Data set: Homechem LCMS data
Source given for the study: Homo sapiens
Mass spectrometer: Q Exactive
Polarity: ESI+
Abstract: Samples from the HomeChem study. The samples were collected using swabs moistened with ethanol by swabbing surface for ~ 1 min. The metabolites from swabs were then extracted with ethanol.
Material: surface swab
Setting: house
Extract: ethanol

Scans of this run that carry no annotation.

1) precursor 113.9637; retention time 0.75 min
[
90.9477 <100>;
113.9637 <37>;
108.9583 <24>
]

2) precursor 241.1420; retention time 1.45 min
[
241.1412 <100>;
195.1015 <14>;
223.0969 <14>;
109.0648 <10>;
123.0803 <10>;
99.0441 <8>;
95.0491 <7>;
135.0806 <7>;
99.8848 <7>;
223.1332 <6>;
97.0650 <6>;
83.0491 <6>;
230.8657 <5>;
149.0948 <5>;
181.0866 <5>;
167.0707 <5>
]

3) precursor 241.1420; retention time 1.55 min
[
241.1412 <100>;
181.0858 <15>;
223.0953 <13>;
99.0441 <12>;
222.9918 <12>;
195.1018 <9>;
197.0123 <8>;
123.0806 <8>;
109.0643 <7>;
179.1047 <7>;
95.0487 <7>;
167.0709 <7>;
97.0650 <6>;
107.0856 <6>;
223.1322 <5>;
139.1601 <5>;
200.1320 <5>;
133.0297 <5>;
180.0503 <5>;
80.0597 <5>;
171.8129 <4>
]

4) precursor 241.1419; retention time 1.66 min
[
241.1412 <100>;
223.0952 <14>;
99.0439 <9>;
95.0491 <9>;
195.1012 <9>;
123.0805 <7>;
181.0861 <7>;
135.0804 <6>;
95.0854 <6>;
159.0804 <6>;
183.1010 <6>;
109.0647 <5>;
111.0809 <5>;
97.0643 <5>;
213.1348 <5>;
83.0494 <5>;
220.1101 <4>;
143.1169 <4>
]

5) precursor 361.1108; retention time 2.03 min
[
181.0494 <100>;
139.0837 <100>;
115.8906 <22>;
196.0926 <21>
]

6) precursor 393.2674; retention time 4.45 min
[
393.2639 <100>;
127.1117 <79>;
205.1217 <62>;
83.0492 <60>;
125.0962 <56>;
163.1115 <56>;
123.0804 <55>;
107.0854 <52>;
233.1150 <51>;
99.0440 <50>;
149.0961 <50>;
93.0698 <48>;
81.0701 <46>;
121.1012 <45>;
95.0855 <44>;
109.0648 <43>;
223.1323 <41>;
119.0856 <37>;
85.0650 <37>;
139.0756 <35>;
147.1162 <34>;
95.0491 <34>;
189.1275 <34>;
159.1168 <33>;
349.2347 <33>;
165.1276 <33>;
97.0646 <33>;
375.2537 <32>;
105.0700 <32>;
155.1066 <32>;
133.1010 <30>;
187.1114 <30>;
161.0959 <29>;
135.0801 <28>;
109.1010 <28>;
137.0960 <27>
]

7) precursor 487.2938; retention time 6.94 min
[
375.1718 <100>;
319.1092 <55>;
263.0465 <40>;
431.2339 <20>
]

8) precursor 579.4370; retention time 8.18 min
[
579.4326 <100>;
561.4270 <14>;
95.0854 <10>;
107.0856 <10>;
93.0697 <9>;
105.0701 <8>;
147.1167 <7>;
155.1431 <6>;
133.1007 <6>;
131.0860 <6>;
121.1007 <6>;
119.0861 <6>;
123.0799 <5>;
81.0697 <5>;
435.3279 <5>;
135.0801 <5>;
263.1796 <5>;
229.1572 <5>;
109.1010 <5>;
303.8880 <4>;
275.0307 <4>
]
